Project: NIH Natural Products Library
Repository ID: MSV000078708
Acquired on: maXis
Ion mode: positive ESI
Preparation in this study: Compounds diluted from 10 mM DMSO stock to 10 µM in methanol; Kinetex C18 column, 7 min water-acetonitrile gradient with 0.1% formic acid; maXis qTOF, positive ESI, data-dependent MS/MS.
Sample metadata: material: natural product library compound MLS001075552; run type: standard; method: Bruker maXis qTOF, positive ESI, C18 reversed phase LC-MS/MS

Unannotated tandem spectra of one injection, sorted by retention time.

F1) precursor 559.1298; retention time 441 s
>50%:
539.6891 195.0614 268.0110 129.9917 559.1349 240.0801 105.0662 342.9431 371.1784 112.9574 394.1985 474.3541 184.8955 346.7871 202.8516
15-50%:
393.9930 557.3742 312.2834

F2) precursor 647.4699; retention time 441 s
>50%:
647.4640
15-50%:
489.8676
<15%:
124.0788 287.1320 436.4128 602.3652 139.0511 484.2890 182.1158 582.1579 184.8874 250.1696 446.2174 394.8864 569.1833 645.4730 203.0614 371.1708

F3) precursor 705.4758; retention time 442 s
>50%:
705.4753
15-50%:
158.9625 420.9150 340.7866 203.0529 184.8928 226.9409 252.9729 218.9632 528.8277 561.3377 371.1746 400.7178 644.3847 698.8683 662.4351 252.8843 697.1120

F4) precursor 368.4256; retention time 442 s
>50%:
368.4258
15-50%:
329.2822 366.8008 266.9862 309.1364 353.2056
<15%:
185.0580 268.9867 235.0338 324.3313 325.3285 122.0694 264.9899 129.9872 229.9642

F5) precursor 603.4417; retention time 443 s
>50%:
603.4436
15-50%:
518.3730 173.0560 129.9880 462.7091
<15%:
247.1534 262.8815 276.1499 538.2842 385.1813 557.2659 237.0611 168.8895 349.6914 595.7981 107.9665 146.0658 173.1319

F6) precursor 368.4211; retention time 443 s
>50%:
368.4229
15-50%:
121.0644
<15%:
184.8868 199.0314 122.0689 142.9387 208.1555 301.7861 354.1533 366.2253 289.1692 296.1318 360.3982 311.7875

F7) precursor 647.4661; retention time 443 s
>50%:
647.4653
15-50%:
562.4037 644.5107 242.0051 304.1523 316.1288 329.1954 409.8451 527.3912
<15%:
239.8364 355.0153 153.1003 528.4064 185.1008 211.0052 243.9379 397.2033 116.9521

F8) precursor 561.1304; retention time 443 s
>50%:
559.4101
15-50%:
184.8846 229.0731 154.0968 201.0978 173.0717 531.0267 291.8798 200.8636 257.1815 479.3912 142.9387 275.2543 559.1092 429.2862 332.8383 133.9817 200.1815

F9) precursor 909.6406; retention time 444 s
>50%:
909.6426
15-50%:
226.9501 349.0070 642.2591 252.8937 301.1433 307.2812 524.7800 458.3397 736.6922 879.9467 443.7611 387.1448 719.6884 411.7612 641.5582 456.8325 466.2393

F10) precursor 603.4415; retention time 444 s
>50%:
603.4453
15-50%:
542.3466 129.9895 430.2383 338.1611 586.9895 562.3380 142.9364 247.1254 470.8581 158.9626 226.9450 246.1454 517.3857 281.0935 406.8932 456.8414 518.3713

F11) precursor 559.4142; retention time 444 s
>50%:
559.4167
<15%:
428.1491 557.6470 314.1115 120.1049 281.2885 184.8887 342.7442 123.1118 360.0736 387.2351 226.9544 554.5164 328.3656 352.8102 557.4089 386.8671 440.3259

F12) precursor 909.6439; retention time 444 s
>50%:
909.6470
15-50%:
567.3000 504.4322
<15%:
385.1738 495.8505 557.8350 158.9550 224.8812 302.2187 311.2889 378.8275 489.7224 523.2769 610.5654 618.7029 371.1671 500.8668 704.5467

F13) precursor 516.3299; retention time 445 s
>50%:
248.1283 456.2928 187.0970 395.3296 175.1097 377.2232 203.1267 499.3935 404.1944 431.3922 195.8545 266.1381 393.1639 177.1145 220.1340 439.2115
15-50%:
149.1222 120.0569

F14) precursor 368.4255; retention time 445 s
>50%:
368.4242
15-50%:
121.0652 283.2667 139.9045 107.9976 122.0650 284.2961 270.1109 310.6887 242.2437 287.0883 246.1127 112.9659 281.0501 366.2408 231.1747 246.7220
<15%:
171.0199

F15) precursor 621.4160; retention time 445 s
>50%:
621.4189 619.4216
15-50%:
584.3547 385.2029 366.2065 128.9545 371.1643 618.4614 123.0434 184.8860 413.9737 511.9115 558.3428 585.3367 142.8579 313.1775 231.0960 281.1302

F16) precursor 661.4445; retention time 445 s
>50%:
661.4537
15-50%:
184.8902 251.8820 658.5989 519.3551 615.4341 213.1735 237.1502 252.8812 143.1674 159.1408 333.2162 628.9026 172.1148 504.3473 302.2325 221.1984 440.2215

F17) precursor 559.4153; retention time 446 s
>50%:
559.4203 301.2129
15-50%:
160.1241 344.2715 325.2641 556.8249 282.2962 514.4048 283.3237 228.1253 341.3749 252.8749 204.9833 269.8690 525.3597 366.1495 397.1997
<15%:
367.0107

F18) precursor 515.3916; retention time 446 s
>50%:
515.3903
<15%:
202.0870 286.8220 396.1849 248.1302 361.1320 257.2488 364.6581 404.2038 456.3047 173.8373 318.7887 488.4328 513.3536 144.0786 474.1766 493.3099 124.9339

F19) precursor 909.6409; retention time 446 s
>50%:
909.6539
15-50%:
311.3557 305.2191 300.7949 302.2119 226.9485 750.0203 430.9212 330.0051 508.2705 646.8428 117.0857 264.2000 369.2065 429.1505 509.3794 819.0242 833.3548

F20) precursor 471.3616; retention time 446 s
>50%:
471.3646
15-50%:
172.1207 284.8065 204.0867 133.9795 382.6585 115.9727
<15%:
182.8956 307.1625 454.3053 361.1693 116.0543 184.8848 185.0716 223.1356 312.1147 353.2664 301.1954

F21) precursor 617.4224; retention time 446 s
>50%:
617.4239
15-50%:
346.7947 291.2310 451.3025 139.9139 615.4011 155.0770 473.2582 290.1688 245.1021 249.1885
<15%:
575.2635 377.2620 391.2877 439.1740 576.4002 568.3472 584.3837

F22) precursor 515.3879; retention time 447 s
>50%:
515.3917
15-50%:
257.2455
<15%:
488.2523 368.9042 260.2806 501.4014 205.1713 261.1290 485.3583 257.0316 404.2156 513.5022 414.7920 182.8902 424.3316 371.7270 449.2286 228.2846

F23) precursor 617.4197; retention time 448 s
>50%:
617.4244
15-50%:
405.2887 190.1695 584.3748 229.1304 301.2126 309.3359 615.4420 165.0473 311.3098 120.0460 292.1146 357.2729 543.3853 399.2012 409.2370 342.7110 374.3025

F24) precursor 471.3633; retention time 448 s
>50%:
471.3661
15-50%:
139.1357 453.4740 350.1942 286.0303 116.0529 184.8847 100.9575 278.7990 251.0645 276.1831
<15%:
342.7736 415.8263 469.2312 423.9668 253.9172 287.2164 298.2320

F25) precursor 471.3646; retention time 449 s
>50%:
471.3667
<15%:
195.0726 235.2506 172.1148 188.8544 107.9646 194.9170 238.0583 184.8840 116.0499 360.0813 354.6670 250.0565 408.7864 244.7315 301.2058 455.3283 183.9550

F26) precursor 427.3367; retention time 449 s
>50%:
427.3394
15-50%:
311.2879 202.8545 277.1996
<15%:
364.6999 257.1115 354.8432 158.9601 244.0470 409.7488 346.3205 107.9666 151.1929 311.1801 393.3574 249.0315 387.2392 273.0860

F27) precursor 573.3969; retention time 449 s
>50%:
573.4006
15-50%:
540.6239 385.7093 365.2513 149.0639 184.8913 312.3011 413.2614
<15%:
265.9694 466.1925 302.2223 308.9056 555.7452 571.3127 239.0790 243.9382 393.1995 472.1245

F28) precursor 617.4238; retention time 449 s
>50%:
617.4217 309.3209 137.0797 301.0711 404.7642
15-50%:
498.7267 144.0810 195.1783 257.1052 244.8561 480.3640 213.1300 360.8408 289.1526 614.4122 222.8266 346.7984 356.9120

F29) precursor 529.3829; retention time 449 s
>50%:
529.3821 179.7812 383.3012 393.8392 527.3478
15-50%:
526.3913 140.1414 213.0079 342.2765 344.2494 527.6021 288.1449 172.0444 494.2431 527.4832 175.9536 314.9305 403.2280

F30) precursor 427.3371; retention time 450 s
>50%:
427.3435
<15%:
154.1094 311.2915 385.1701 357.1603 321.2384 394.3015 324.3244 425.2539 268.2074 312.2906 389.2079 140.9612 161.0144 193.9679 177.1384 254.1648 294.2004
